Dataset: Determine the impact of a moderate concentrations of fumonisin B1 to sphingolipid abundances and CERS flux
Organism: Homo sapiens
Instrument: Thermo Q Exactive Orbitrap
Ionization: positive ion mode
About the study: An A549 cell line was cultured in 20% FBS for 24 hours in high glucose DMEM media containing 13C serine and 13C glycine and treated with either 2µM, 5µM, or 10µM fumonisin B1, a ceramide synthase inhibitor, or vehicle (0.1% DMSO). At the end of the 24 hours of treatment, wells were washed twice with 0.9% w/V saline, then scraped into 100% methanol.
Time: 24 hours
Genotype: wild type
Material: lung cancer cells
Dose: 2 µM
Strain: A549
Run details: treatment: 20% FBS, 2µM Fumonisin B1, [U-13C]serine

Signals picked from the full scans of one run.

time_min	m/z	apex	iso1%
10.47	636.496	3.0e5	38
10.47	843.515	1.9e6	47
10.47	821.533	1.2e6	51
10.47	785.507	7.4e5	44
10.47	1415.871	6.6e5	64
10.47	1393.889	5.3e5	79
10.47	850.252	5.0e5	-
10.47	865.497	4.4e5	60
10.48	803.523	1.7e6	47
10.48	488.395	8.2e5	30
10.48	1410.916	5.2e5	63
10.48	851.252	4.4e5	83
10.48	327.253	2.9e5	-
10.48	445.368	2.5e5	38
10.48	493.350	1.6e5	-
10.49	905.516	6.9e5	51
10.49	883.534	4.8e5	43
10.49	710.512	3.0e5	44
10.49	1384.832	2.5e5	94
10.49	342.337	1.9e5	-
10.49	927.498	1.8e5	51
10.49	326.342	1.6e5	-
10.50	623.504	1.6e6	39
10.50	900.560	1.2e6	59
10.51	340.357	4.7e5	-
10.51	433.331	3.7e5	-
10.51	1406.814	2.9e5	97
10.51	756.310	2.4e5	-
10.51	1401.860	2.4e5	93
10.51	814.560	1.8e5	-
10.52	698.512	3.7e5	41
10.52	772.302	1.7e5	-
10.53	717.554	1.5e6	39
10.53	903.497	1.2e6	53
10.53	687.543	4.3e5	51
10.53	1740.041	4.2e5	81
10.53	776.297	2.5e5	-
10.53	793.324	2.0e5	-
10.53	961.456	1.7e5	-
10.53	739.536	1.6e5	-
